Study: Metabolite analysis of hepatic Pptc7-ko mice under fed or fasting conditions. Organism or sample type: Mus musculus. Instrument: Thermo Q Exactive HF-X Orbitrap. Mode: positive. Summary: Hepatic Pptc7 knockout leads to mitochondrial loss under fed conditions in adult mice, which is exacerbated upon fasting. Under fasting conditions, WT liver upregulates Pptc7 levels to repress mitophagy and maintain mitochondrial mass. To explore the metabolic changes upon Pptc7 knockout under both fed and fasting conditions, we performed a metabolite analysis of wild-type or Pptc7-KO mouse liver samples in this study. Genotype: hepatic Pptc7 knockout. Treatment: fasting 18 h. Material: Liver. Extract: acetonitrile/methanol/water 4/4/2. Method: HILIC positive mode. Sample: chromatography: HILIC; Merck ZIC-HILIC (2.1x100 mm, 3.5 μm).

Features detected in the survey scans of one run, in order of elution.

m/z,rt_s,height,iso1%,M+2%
129.0547,32,2.9e6,-,-
111.0444,32,2.7e6,-,-
117.0701,32,2.5e6,-,-
417.2910,32,2.5e6,-,-
415.7591,32,2.5e6,-,-
85.0289,32,2.3e6,-,-
106.0655,32,2.2e6,-,-
279.1227,32,2.0e6,-,-
103.0545,32,1.9e6,-,-
144.0808,32,1.9e6,-,-
414.6572,32,1.9e6,-,-
445.2918,32,1.8e6,-,-
83.0497,32,1.5e6,-,-
396.3313,32,1.5e6,-,-
115.0544,32,1.2e6,-,-
98.7526,32,9.7e5,-,-
239.2117,32,2.6e6,-,-
528.2704,32,2.6e6,-,-
256.0459,32,2.5e6,-,-
413.1481,32,2.2e6,-,-
456.2170,32,2.1e6,-,-
410.2342,32,1.5e6,-,-
127.0390,32,1.4e6,-,-
282.2790,32,1.0e6,-,-
69.0341,32,9.1e5,-,-
235.1480,32,9.0e5,-,-
254.2477,33,2.0e6,-,-
502.2799,33,1.4e6,-,-
118.0865,33,7.3e5,-,-
389.2506,33,2.3e6,-,-
569.2302,33,2.3e6,-,-
120.0810,33,1.6e6,-,-
392.3131,33,1.0e6,-,-
214.1801,33,9.2e5,-,-
228.1959,34,3.0e6,-,-
517.3710,34,2.0e6,-,-
386.3260,34,1.5e6,-,-
123.0806,34,1.4e6,-,-
199.9907,34,1.4e6,-,-
397.3070,34,8.1e5,-,-
279.2317,34,7.6e5,-,-
90.0918,34,5.5e5,-,-
614.4834,34,3.0e6,-,-
288.2532,34,2.8e6,-,-
200.1645,34,1.3e6,-,-
112.0760,34,8.4e5,-,-
470.3503,34,8.4e5,-,-
246.1521,35,3.1e6,-,-
240.1957,35,2.9e6,-,-
511.2303,35,2.9e6,23,-
226.1801,35,2.3e6,-,-
300.2895,35,2.3e6,-,-
307.2013,35,2.2e6,-,-
288.0179,35,2.1e6,-,-
122.0966,35,1.9e6,-,-
563.2650,35,1.8e6,-,-
193.1434,35,1.7e6,-,-
244.1907,35,1.6e6,-,-
268.1753,35,1.5e6,-,-
393.1959,35,1.3e6,-,-
223.1692,35,1.2e6,-,-
156.1020,35,1.2e6,-,-
702.5363,35,1.2e6,-,-
109.1015,35,1.2e6,-,-
204.1054,35,1.1e6,-,-
746.5609,35,1.0e6,-,-
121.1013,35,1.0e6,-,-
813.5490,35,9.5e5,-,-
651.5345,35,8.7e5,-,-
626.5213,35,8.6e5,-,-
749.5314,35,7.7e5,-,-
97.0653,35,7.0e5,-,-
526.5191,35,6.8e5,-,-
181.0970,35,5.3e5,-,-
341.3049,35,4.6e5,-,-
362.2774,35,4.0e5,-,-
889.5705,35,3.9e5,-,-
482.2937,35,3.0e6,-,-
344.2275,35,2.3e6,11,-
388.2528,35,2.3e6,-,-
300.2015,35,2.1e6,-,-
256.1752,35,2.0e6,-,-
432.2800,35,2.0e6,-,-
623.5031,35,1.8e6,46,-
536.2649,35,1.6e6,-,-
476.3062,35,1.5e6,25,-
299.1487,35,1.4e6,-,-
478.2622,35,1.0e6,-,-
522.2856,35,8.3e5,-,-
820.5859,35,6.0e5,-,-
165.0757,35,5.4e5,-,-
481.2618,36,1.2e6,-,-
437.2347,36,1.2e6,-,-
520.3325,36,1.1e6,-,-
525.2878,36,9.8e5,-,-
608.3848,36,6.5e5,-,-
778.5370,36,6.1e5,-,-
796.5831,36,4.8e5,-,-
692.4058,36,4.0e5,-,-
819.5714,36,3.6e5,-,-
409.1840,36,3.5e5,-,-
453.2080,36,3.1e5,-,-
738.5057,36,2.7e6,44,-
244.2270,36,2.0e6,-,-
714.5064,36,1.6e6,39,-
393.2093,36,1.2e6,-,-
603.2927,36,8.8e5,-,-
748.5270,36,8.4e5,-,-
621.3033,36,7.4e5,-,-
569.3139,36,7.2e5,-,-
613.3404,36,6.7e5,-,-
652.4109,36,5.3e5,-,-
583.3235,36,5.1e5,-,-
643.2856,36,4.9e5,-,-
750.5408,36,4.7e5,-,-
754.5374,36,4.5e5,-,-
657.3664,36,4.2e5,-,-
736.4888,36,3.4e5,-,-
725.5304,36,3.4e5,-,-
697.3614,36,3.3e5,-,-
609.3087,36,3.0e5,-,-
752.5560,36,2.9e5,-,-
408.2858,36,2.4e5,-,-
812.5455,37,1.7e6,-,-
808.5134,37,1.7e6,49,27
909.5453,37,1.4e6,-,-
332.3159,37,1.4e6,-,-
279.2042,37,9.2e5,-,-
816.5458,37,4.1e5,-,-
735.3344,37,3.1e5,-,-
785.4138,37,3.0e5,-,-
758.5678,37,2.8e5,-,-
911.5532,37,2.7e5,-,-
222.0547,37,2.7e5,-,-
754.4785,37,2.3e5,-,-
774.4965,37,2.7e6,-,-
332.3308,37,2.6e6,24,-
305.1568,37,2.0e6,15,-
318.3000,37,1.7e6,-,-
365.1568,37,1.3e6,22,-
560.2626,37,1.3e6,32,-
349.1830,37,1.3e6,-,-
233.0784,37,9.8e5,-,-
346.3313,37,6.6e5,-,-
374.3026,37,4.9e5,-,-
272.0925,37,4.7e5,-,-
360.3621,37,4.1e5,-,-
852.4001,37,3.6e5,-,-
284.9722,37,3.5e5,-,-
952.3997,37,3.5e5,-,-
238.1469,37,2.7e5,-,-
881.5130,37,2.5e5,-,-
425.2145,37,2.4e5,-,-
290.2687,38,2.9e6,16,-
186.9952,38,1.8e6,-,-
210.0793,38,1.7e6,-,-
828.5509,38,1.2e6,61,-
75.0447,38,9.6e5,-,-
268.9982,38,7.8e5,-,-
256.2996,38,7.7e5,-,-
784.4845,38,6.1e5,-,-
834.5269,38,5.8e5,72,-
216.1958,38,5.6e5,-,-
270.3153,38,5.1e5,-,-
248.0383,38,4.3e5,-,-
619.2723,38,2.6e5,-,-
232.0613,38,2.9e6,7,-
814.5341,38,2.5e6,34,-
553.2559,38,2.3e6,43,-
199.9989,38,1.9e6,-,-
832.5839,38,1.8e6,56,-
782.5683,38,1.8e6,53,22
284.2005,38,1.7e6,19,-
181.0285,38,1.7e6,-,-
858.5245,38,1.4e6,53,-
812.5161,38,1.3e6,61,-
834.5992,38,1.2e6,56,18
116.0708,38,1.1e6,-,-
337.1044,38,9.7e5,-,-
294.0226,38,9.4e5,-,-
810.5986,38,8.5e5,44,-
802.4768,38,7.6e5,51,-
395.1675,38,7.5e5,-,-
212.1491,38,7.3e5,-,-
589.3268,38,7.2e5,40,-
414.1742,38,7.1e5,-,-
804.5517,38,7.1e5,40,-
376.3185,38,6.9e5,-,-
830.5668,38,6.6e5,-,-
830.4959,38,6.5e5,42,-
316.2115,38,6.4e5,-,-
243.1202,38,5.9e5,-,-
760.4879,38,5.4e5,45,-
854.5656,38,5.2e5,54,-
392.3132,38,4.0e5,-,-
471.3061,38,4.0e5,-,-
189.0522,38,3.9e5,-,-
168.1229,38,3.7e5,-,-
832.5101,38,3.0e5,-,-
144.1019,38,3.0e5,-,-
260.1290,38,2.9e5,-,-
654.3249,38,2.9e5,-,-
856.5800,38,2.8e5,-,-
571.2315,38,2.6e5,-,-
481.2195,38,2.4e5,-,-
780.5510,38,2.4e5,-,-
576.2357,38,2.4e5,-,-
129.1022,38,2.4e5,-,-
931.5270,38,2.3e5,-,-
409.1617,38,2.3e5,-,-
165.0508,39,1.1e6,-,-
122.7217,39,8.3e5,-,-
88.0762,39,6.7e5,-,-
202.9691,39,6.3e5,-,-
272.2946,39,3.5e5,-,-
140.0017,39,2.9e5,-,-
390.2977,39,2.4e5,-,-
116.1072,39,3.1e5,-,-
789.5223,40,1.1e6,-,-
120.9664,40,9.3e5,-,-
199.0011,40,6.4e5,-,-
79.0418,40,6.1e5,-,-
480.2444,40,3.6e5,-,-
218.9431,40,2.8e5,-,-
576.3321,40,2.6e5,-,-
421.3169,40,1.6e6,26,-
164.0738,40,1.2e6,-,-
712.3007,40,1.1e6,38,-
653.3220,40,7.7e5,-,-
503.2826,40,2.6e5,-,-
158.9640,41,6.6e5,-,-
607.3908,41,2.4e5,-,-
114.0665,42,1.4e6,-,-
174.9379,42,3.5e5,-,-
124.0869,42,2.0e6,10,-
122.9660,42,1.9e6,-,-
460.3781,42,2.4e5,-,-
123.1437,43,2.5e6,-,-
446.2534,43,1.7e6,33,-
79.0218,43,1.3e6,-,-
237.1231,43,2.5e5,-,-
644.4938,43,2.5e5,-,-
79.9903,43,1.2e6,-,-
708.5111,43,1.0e6,53,16
407.3014,43,7.0e5,-,-
695.4985,43,2.7e5,-,-
165.1135,43,2.7e5,-,-
489.3181,43,2.6e5,-,-
441.7875,43,2.3e5,-,-
114.0665,44,1.9e6,-,-
539.2649,44,1.2e6,-,-
498.3071,44,7.2e5,-,-
550.2657,44,3.3e5,-,-
599.3900,45,1.6e6,35,-
528.2703,45,4.7e5,-,-
638.3466,45,4.1e5,31,-
289.2565,45,3.9e5,-,-
300.7001,45,3.9e5,-,-
122.3622,45,2.6e5,-,-
282.2791,45,2.5e5,-,-
804.4891,45,2.3e5,-,-
122.7219,46,9.1e5,-,-
123.3902,46,9.1e5,-,-
86.0970,46,8.1e5,-,-
184.0604,46,2.6e5,-,-
132.1020,46,7.6e5,-,-
272.0408,46,7.0e5,-,-
960.5415,46,3.3e5,79,-
259.2015,46,3.0e5,-,-
294.0225,47,1.2e6,-,-
247.1150,47,4.8e5,-,-
172.1330,47,3.4e5,-,-
113.0712,47,2.7e5,-,-
219.1129,48,8.6e5,-,-
726.4614,48,6.9e5,45,-
202.0861,48,4.1e5,-,-
721.5063,49,1.2e6,54,20
136.9401,49,7.9e5,-,-
163.0865,49,6.2e5,-,-
457.3271,49,2.9e5,-,-
659.3901,50,6.3e5,40,-
460.3781,50,6.0e5,33,-
250.1099,50,5.4e5,-,-
620.4375,50,4.7e5,-,-
907.6315,50,2.9e5,-,-
212.1490,51,8.0e5,-,-
196.0967,51,2.5e6,12,-
122.9687,51,1.1e6,-,-
272.0923,51,9.6e5,-,-
233.0785,51,9.0e5,-,-
664.2971,51,6.5e5,44,-
339.2890,51,5.4e5,-,-
610.3007,51,3.8e5,-,-
136.0756,51,2.7e5,-,-
177.1122,51,2.3e5,-,-
119.0605,52,1.0e6,-,-
248.0384,52,7.0e5,-,-
337.2733,52,6.0e5,-,-
122.9838,52,5.6e5,-,-
446.3621,52,5.0e5,-,-
174.0817,52,3.8e5,-,-
123.1262,52,3.7e5,-,-
798.5056,52,2.6e5,-,-
230.1396,52,2.6e5,-,-
189.0521,52,2.5e5,-,-
124.0868,52,1.6e6,11,-
138.0913,52,1.5e6,-,-
708.5108,52,8.7e5,-,-
125.0708,52,7.5e5,-,-
397.2193,52,6.3e5,-,-
226.0564,52,5.5e5,-,-
694.4956,52,5.4e5,-,-
256.1751,53,3.0e6,12,-
277.1045,53,9.1e5,-,-
79.0419,53,8.2e5,-,-
912.5389,53,6.3e5,70,-
96.0448,53,3.5e5,-,-
210.0873,53,2.5e5,-,-
203.0888,54,2.8e6,-,-
80.0500,54,2.2e6,-,-
301.1188,54,4.5e5,-,-
122.0474,54,3.2e5,-,-
78.0341,54,2.7e5,-,-
122.3621,54,2.7e5,-,-
122.7219,54,7.0e5,-,-
243.1202,54,6.1e5,-,-
231.0721,54,4.3e5,-,-
238.1646,54,4.0e5,-,-
722.5517,54,3.4e5,-,-
188.0665,54,3.0e5,-,-
244.1907,54,2.8e5,-,-
300.2014,55,2.3e6,16,-
365.1567,55,2.3e6,19,-
305.1567,55,1.7e6,-,-
283.1749,55,1.6e6,-,-
97.0400,55,5.9e5,-,-
123.3919,55,3.3e5,-,-
92.0579,55,1.8e6,-,-
108.0559,55,1.4e6,-,-
143.0814,55,4.2e5,-,-
381.1307,55,2.7e5,-,-
166.0975,55,2.5e5,-,-
209.1019,56,2.8e5,-,-
89.0714,56,2.7e5,-,-
223.0894,57,4.3e5,-,-
224.8920,57,3.1e5,-,-
84.0449,57,2.5e5,-,-
344.2275,57,1.8e6,10,-
210.0792,57,1.7e6,-,-
407.1993,57,1.6e6,23,-
813.5187,57,6.1e5,-,-
802.4772,57,5.6e5,-,-
327.2010,57,4.6e5,-,-
592.2839,57,3.7e5,-,-
120.0480,57,3.2e5,-,-
121.0319,57,3.0e5,-,-
828.4929,57,2.8e5,-,-
107.0858,57,2.7e5,-,-
118.0652,57,2.5e5,-,-
491.0856,57,2.5e5,-,-
222.1276,58,1.8e6,16,-
808.4828,58,5.7e5,40,-
81.0176,58,2.8e5,-,-
270.3154,58,2.8e5,-,-
893.4620,58,2.6e5,-,-
197.4467,58,1.8e6,-,-
198.8119,58,1.8e6,23,-
619.2724,58,1.7e6,29,-
337.1044,58,1.6e6,23,-
299.1483,58,1.6e6,12,-
135.0803,58,1.5e6,-,-
627.2585,58,5.9e5,-,-
165.0756,58,5.5e5,-,-
349.1832,58,4.7e5,-,-
684.4175,58,3.3e5,-,-
548.2348,58,3.2e5,-,-
197.1196,59,4.6e5,-,-
196.7130,59,4.5e5,-,-
199.5573,59,3.7e5,-,-
859.5289,59,2.8e5,-,-
102.0553,59,2.0e6,-,-
728.3941,59,1.0e6,56,-
803.4804,59,2.3e5,-,-
863.5836,60,1.2e6,-,-
200.1283,60,6.5e5,-,-
239.1541,60,4.1e5,-,-
166.0775,60,3.3e5,-,-
196.1125,60,2.7e5,-,-
771.5635,60,2.5e5,-,-
600.4680,60,2.3e5,-,-
200.9966,60,2.3e5,-,-
388.2538,61,1.0e6,-,-
203.1387,61,5.6e5,-,-
81.0453,61,4.1e5,-,-
139.0502,62,2.9e5,-,-
217.1549,63,2.4e5,-,-
134.0812,64,2.2e6,7,-
116.0709,64,6.4e5,-,-
242.1539,64,3.1e5,-,-
136.0393,64,4.6e5,-,-
